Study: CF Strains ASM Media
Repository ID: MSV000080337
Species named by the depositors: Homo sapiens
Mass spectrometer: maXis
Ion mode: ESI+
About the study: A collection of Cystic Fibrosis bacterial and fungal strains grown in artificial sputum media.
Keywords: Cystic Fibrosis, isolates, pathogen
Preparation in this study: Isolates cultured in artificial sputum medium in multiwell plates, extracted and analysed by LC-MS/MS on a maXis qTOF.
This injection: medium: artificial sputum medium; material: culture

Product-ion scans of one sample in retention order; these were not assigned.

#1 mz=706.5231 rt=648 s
<mz>706.5237 184.0737 563.5009 185.0780 482.2755 488.3314 702.5030 438.2841 703.5602 590.4744 594.3989 641.4976 703.5048 125.0046 219.0623 564.5052 464.2764 477.0812 704.5115 353.1372 365.2187 177.0917 261.1341 643.5189 647.2180 229.9026 490.3322 686.6031</mz>
<ab>999 961 497 268 238 236 204 189 189 185 185 185 174 159 155 153 151 147 140 136 136 134 128 128 128 123 123 121</ab>

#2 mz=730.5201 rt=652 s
<mz>730.5218 184.0743 728.5063 561.3422 618.3895 615.4871 589.5114 621.3766 590.5089 216.0659 293.1685 676.5825 355.1651 121.1008 206.1426 256.0867 663.4478 201.0937 409.2552 281.0935 175.1529 219.0669 673.4610 555.1809 162.1420 203.1284 544.3167 616.4830</mz>
<ab>999 532 462 160 148 138 137 127 113 111 111 111 106 105 105 105 105 103 102 100 98 98 98 97 95 94 94 94</ab>

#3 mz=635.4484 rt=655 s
<mz>633.4329 635.4516 521.3105 523.3242 522.3112 264.2694 524.3244 282.2824 465.2446 252.9251 632.5995 577.3655 632.5110 116.0828 409.1844 109.1247 633.2859 120.0789 232.8814 149.1326 262.2567 233.1696 236.2302 294.1633 533.3120 244.0823 268.2525 283.2775</mz>
<ab>999 976 373 306 227 225 185 165 146 145 130 124 124 121 116 114 109 108 108 106 101 99 98 96 94 91 91 91</ab>

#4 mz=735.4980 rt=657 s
<mz>735.4997 239.0906 733.4821 676.4834 184.0706 563.3564 695.4598 219.0661 164.0104 240.0991 732.5482 733.5669 193.0857 191.0706 731.5189 297.0904 673.4863 369.2373 673.5858 576.5049 547.5299 282.2775 732.5285 128.0688 564.5098 391.2499 597.4768 616.4874</mz>
<ab>999 476 337 133 118 115 109 104 98 97 96 95 92 91 90 86 81 77 75 73 72 67 66 66 66 65 64 64</ab>

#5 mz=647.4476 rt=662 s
<mz>647.4476 264.2677 229.0723 282.2796 286.1458 535.3192 190.1216 211.0612 262.2489 536.3349 304.1570 537.3370 475.2967 165.0514 212.0652 434.2860 351.1604 424.2083 191.1258 265.2710 322.1589 252.2683 518.3384 259.1529 95.0855 294.1325 378.2283 630.6232</mz>
<ab>999 796 332 304 251 237 195 174 164 163 158 135 130 121 116 114 111 108 105 105 99 95 95 94 92 90 89 89</ab>

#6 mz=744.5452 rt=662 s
<mz>744.5342 603.5364 605.5561 604.5424 615.4879 632.4080 619.5146 184.0824 616.5005 741.4644 223.0910 342.2330 124.9411 309.3138 632.4508 701.4078 87.0469 290.2013 203.0689 251.0979 308.1472 318.2079 700.4869 538.5164 111.0833 153.1231 419.2565 606.5315</mz>
<ab>999 583 241 240 240 240 219 217 137 137 128 128 126 123 121 121 119 119 117 113 111 111 111 110 108 108 108 108</ab>

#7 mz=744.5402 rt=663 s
<mz>744.5353 603.5351 742.5174 633.4382 604.5438 605.5463 606.5524 184.0734 632.4185 243.0926 342.3250 616.5033 687.5157 115.0732 169.0457 325.1388 289.1812 139.1158 304.1925 428.2631 615.5095 335.1834 697.4822 241.0760 306.2971 565.7933 319.2052 565.3489</mz>
<ab>999 535 355 258 250 200 188 172 170 161 161 157 149 133 131 131 125 123 123 123 123 121 119 117 117 115 113 113</ab>

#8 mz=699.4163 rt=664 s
<mz>699.4174 184.0758 321.2827 675.9881 354.2292 164.0103 544.3677 628.4480 696.5013 571.2914 284.0910 87.0395 268.2589 641.5436 282.2813 545.3654 309.2859 551.3096 255.2381 122.0583 166.1045 223.1742 610.4053 263.2394 433.2345 659.0045 544.2982 177.1210</mz>
<ab>999 263 152 152 141 139 131 131 129 124 120 118 116 116 112 112 110 110 107 105 105 103 103 101 101 101 99 97</ab>

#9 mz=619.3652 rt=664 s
<mz>619.3714 264.2713 478.0003 156.0718 277.2209 311.9539 540.0032 79.0601 135.1169 573.4410 299.1895 594.9166 351.9569 96.0424 265.2706 558.0284 516.3173 335.2162 584.3168 275.0507 349.2150 363.3221 308.2939 556.5917 374.0473 393.1543 460.3882 496.0053</mz>
<ab>999 678 458 447 447 447 436 421 379 363 352 342 331 321 321 321 315 305 305 294 294 294 284 284 279 279 279 279</ab>

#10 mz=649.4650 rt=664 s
<mz>649.4648 264.2688 647.4477 282.2761 213.0742 537.3350 538.3447 589.4477 535.3231 588.5341 265.2712 283.2816 262.2547 286.1442 211.0641 245.1192 147.0450 123.0810 139.0713 229.0691 646.6312 475.3055 151.0773 425.2163 304.1512 292.2980 322.1676 261.1876</mz>
<ab>999 546 412 189 143 136 130 113 94 78 77 70 55 54 52 52 52 49 48 46 45 44 43 41 41 40 38 37</ab>

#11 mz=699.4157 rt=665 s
<mz>699.4145 203.1285 184.0719 166.0943 695.5872 385.3148 652.4433 87.0441 330.0500 260.1588 113.0995 172.0389 313.1751 109.0977 255.1525 464.6806 215.1728 311.2994 548.3080 605.5433 359.0268 247.2416 124.9967 405.2399 252.1733 134.9991 603.5198 133.0637</mz>
<ab>999 298 278 121 112 111 111 106 106 104 103 103 103 99 98 96 94 94 91 89 88 81 79 79 78 76 76 74</ab>

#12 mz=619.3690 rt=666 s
<mz>619.3668 264.2681 616.5771 478.0034 616.5026 185.0145 455.9936 266.3160 347.2904 340.9993 192.1526 341.1718 539.9987 615.4941 455.7432 262.2475 369.2119 204.9831 186.9718 232.9758 541.0115 562.4846 371.9633 560.5251 352.0147 573.0281 451.0027 362.3118</mz>
<ab>999 489 472 317 300 272 272 227 224 217 210 210 210 210 207 203 203 200 196 196 196 196 193 193 190 186 183 179</ab>

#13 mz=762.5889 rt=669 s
<mz>184.0740 762.5873 604.4595 185.0709 760.5844 760.4728 758.5583 86.0945 759.5714 655.0003 291.2151 420.8990 215.1613 353.2388 95.9004 507.3952 617.4937 380.3560 470.2079 229.1442 723.4779 105.0723 306.1339 420.2508 492.3337 550.4097 575.4999 644.5367</mz>
<ab>999 328 186 172 169 127 125 116 116 106 103 103 101 101 96 96 96 95 95 93 93 92 88 88 88 88 88 88</ab>

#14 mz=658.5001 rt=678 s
<mz>658.5012 656.4916 225.0762 544.3634 589.4862 477.3138 317.2119 434.2503 123.1123 183.0587 227.1948 143.0681 546.3819 588.5361 655.4841 368.2334 619.0737 197.0864 304.2232 435.2843 255.2059 310.2055 491.3404 149.0571 179.0706 655.5364 173.0778 115.0739</mz>
<ab>999 597 462 321 217 183 171 171 166 155 155 153 148 148 148 143 143 141 136 136 134 130 130 127 127 125 120 118</ab>

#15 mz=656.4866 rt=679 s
<mz>656.4847 545.3665 546.3752 544.3602 432.2388 589.4810 264.1249 226.0400 413.2460 179.0724 654.9586 319.3649 590.4996 225.0747 300.2907 261.1856 107.0477 279.1969 373.2273 190.1158 420.9962 322.1169 519.9504 320.0961 408.3106 130.1016 435.2641 653.7839</mz>
<ab>999 188 182 175 128 115 110 107 100 99 96 95 95 92 92 90 89 86 86 85 85 81 81 79 79 76 76 76</ab>

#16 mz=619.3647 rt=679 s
<mz>619.3649 617.3875 282.2811 573.3497 263.2618 264.2709 617.4988 616.5643 540.0083 284.8117 355.2361 616.4972 182.0812 458.0025 478.2719 142.9471 266.2862 353.9597 517.4921 338.2911 535.4622 87.0395 449.3103 190.1678 265.2654 604.6284 210.1317 223.9974</mz>
<ab>999 514 359 309 303 269 266 229 216 213 210 201 192 189 189 186 182 179 179 176 176 170 167 158 158 158 152 152</ab>

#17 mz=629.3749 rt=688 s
<mz>629.3735 300.3285 259.1207 545.3649 559.4924 317.2156 333.8270 442.1881 343.2264 541.4446 117.0901 285.0565 303.2084 471.4233 390.8043 515.4363 318.2042 503.3321 585.4990 283.2538 133.9777 244.2995 355.0711 409.2710 566.2562 583.3412 586.4662 613.2172</mz>
<ab>999 147 141 128 118 115 115 113 105 105 103 103 103 103 99 97 92 92 92 90 84 84 84 84 84 84 84 80</ab>

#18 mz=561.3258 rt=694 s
<mz>561.3225 559.3802 282.2760 559.5181 264.2640 310.3091 515.3154 281.2953 391.3074 412.4097 185.0653 97.0756 105.0008 262.2531 226.1205 522.9597 558.4827 473.2679 516.3167 469.3150 135.1006 231.1461 526.4932 355.9106 325.1993 327.3393 387.0838 417.2479</mz>
<ab>999 629 289 272 248 246 203 186 160 141 138 136 129 124 119 119 114 112 112 110 107 107 105 102 100 100 93 93</ab>

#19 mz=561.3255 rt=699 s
<mz>561.3220 559.3813 515.3234 559.4379 152.1434 327.3328 299.3102 253.2826 310.3464 495.7269 282.2682 264.2673 221.1359 463.1267 81.0683 280.2679 337.1737 449.2899 299.3377 558.4791 559.5179 226.1629 325.3183 556.4562 516.3380 261.1956 474.1819 329.2129</mz>
<ab>999 340 187 144 140 122 119 115 113 111 107 105 101 99 97 93 89 89 87 84 84 80 78 72 70 66 66 62</ab>

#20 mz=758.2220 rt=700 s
<mz>299.0616 184.0724 429.0886 239.0945 355.0710 359.0291 167.0560 281.0503 504.1116 503.1106 415.0360 147.0654 149.0459 416.0408 240.0984 300.0638 221.0833 195.0054 356.0683 207.0331 430.0885 361.0286 185.0746 282.0522 474.9969 342.0176 357.0726 505.1072</mz>
<ab>999 936 573 522 405 366 363 354 315 309 280 279 277 241 204 204 184 175 175 162 162 152 147 141 140 139 139 139</ab>

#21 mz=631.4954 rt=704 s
<mz>474.3124 530.3747 586.4418 475.3198 418.2495 531.3760 476.3263 587.4427 474.2239 156.0268 362.1828 528.4743 262.2530 190.1320 586.6583 223.0699 300.2318 586.7354 282.1639 474.0464 537.5059 290.1670 470.0945 369.8907 371.2415 301.1073 381.4490 532.3814</mz>
<ab>999 704 367 346 262 237 150 150 143 133 128 115 114 110 110 104 104 99 97 97 97 94 91 87 84 82 82 82</ab>

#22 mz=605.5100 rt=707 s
<mz>603.4117 323.2577 498.7265 605.5190 510.7846 603.5236 110.0631 418.2431 475.3155 324.2714 371.3029 474.3149 238.2537 438.3463 135.0982 295.2890 317.2013 174.1439 463.2967 531.4011 333.3366 505.2245 382.0200 390.0460 242.2747 348.2270 198.8642 157.1437</mz>
<ab>999 657 359 337 285 285 276 267 259 250 245 245 241 241 237 237 237 232 232 215 210 210 206 206 202 202 197 184</ab>

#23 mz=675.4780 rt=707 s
<mz>675.4788 350.3149 350.2281 570.6208 549.3781 467.3403 400.7578 133.1070 238.1800 502.4358 651.4320 273.1858 87.0431 201.1244 616.5145 239.1750 563.3565 637.6598 213.1100 282.2675 362.3030 392.8384 615.4636 249.1421 274.9712 315.1582 370.2579 406.3604</mz>
<ab>999 400 388 365 337 331 325 320 320 314 314 297 291 291 291 285 285 285 280 268 268 268 263 257 257 257 257 257</ab>

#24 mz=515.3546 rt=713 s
<mz>515.3524 281.0829 256.2648 318.7896 513.5376 411.2682 231.0495 330.8193 471.3328 283.2705 427.2679 470.3278 124.0893 268.1969 375.1243 469.3023 495.4916 457.2838 500.5754 360.2064 382.8056 284.2731 432.4609 512.3954 512.5072 280.0179 356.8189 511.7379</mz>
<ab>999 146 127 115 115 110 106 106 106 104 102 102 100 94 94 94 92 90 90 88 86 85 85 85 85 81 77 77</ab>

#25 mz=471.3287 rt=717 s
<mz>471.3257 191.1887 134.1203 333.1987 187.0473 77.0543 109.0996 146.0197 190.9057 172.1064 353.2640 427.2867 328.3326 468.3506 225.0069 469.3148 311.2953 440.5006 163.1532 469.3622 429.2915 96.9111 425.3303 469.2416 469.2803 269.1611 454.4143 307.8014</mz>
<ab>999 198 158 151 131 129 126 124 122 117 117 113 108 106 101 99 92 88 83 83 81 77 77 70 70 68 68 63</ab>

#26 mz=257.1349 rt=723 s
<mz>175.0627 147.0673 188.0680 186.0539 146.0611 130.0710 144.8473 157.0464 144.0803 160.1028 133.0496 78.0925 189.0734 184.0901 132.0449 202.0887 72.8910 129.8384 176.0705 95.0338 104.0513 239.2548 118.0630 240.1319 244.1313 132.0654 67.0980 91.0514</mz>
<ab>999 298 278 209 178 155 74 69 68 68 67 66 66 62 61 61 58 57 57 56 56 56 55 54 54 52 51 51</ab>

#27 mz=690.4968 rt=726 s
<mz>690.4960 577.3672 549.4833 578.3660 239.2544 457.2823 239.2314 90.9774 579.3615 465.2443 538.5917 621.5231 158.9602 353.1213 205.1015 242.2772 466.2354 129.1257 619.7353 227.0595 525.2928 620.5254 109.1014 280.2632 550.5014 553.5641 184.0683 473.4527</mz>
<ab>999 468 364 302 250 250 239 232 222 212 212 212 205 205 201 198 198 194 194 187 184 184 180 177 177 177 173 173</ab>

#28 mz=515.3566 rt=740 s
<mz>515.3563 513.4083 256.2615 139.0786 513.3687 469.3174 107.9652 328.8781 450.9649 249.1839 221.0949 363.7892 513.5489 381.8001 415.8011 473.2654 513.4556 478.2255 201.8673 336.7970 256.1542 512.4911 283.2674 408.8021 391.3128 473.3259 232.9820 513.5156</mz>
<ab>999 237 188 161 154 142 138 138 138 135 119 119 117 108 108 108 108 106 101 101 99 99 96 96 94 94 92 90</ab>

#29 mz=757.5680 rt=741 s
<mz>757.5651 184.0737 359.0256 287.1852 87.0469 719.6085 182.0464 544.9940 645.4388 149.1326 181.1276 195.0065 80.9501 239.0985 299.0583 319.2087 90.1265 354.2291 506.1908 619.5100 167.0537 185.0744 344.9671 661.5979 713.3776 301.0663 504.0954 318.2151</mz>
<ab>999 742 125 117 101 101 98 98 95 92 89 89 88 86 83 81 78 78 78 78 76 76 76 76 76 75 75 73</ab>

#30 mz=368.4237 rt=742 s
<mz>368.4203 324.3264 284.2443 353.4093 163.0083 230.8284 129.8316 280.3067 144.9812 244.1499 284.1371 284.0098 286.1309 267.2368 365.7158 142.1564 195.2197 324.3605</mz>
<ab>999 169 133 131 118 110 105 95 89 89 89 74 74 70 65 63 55 53</ab>
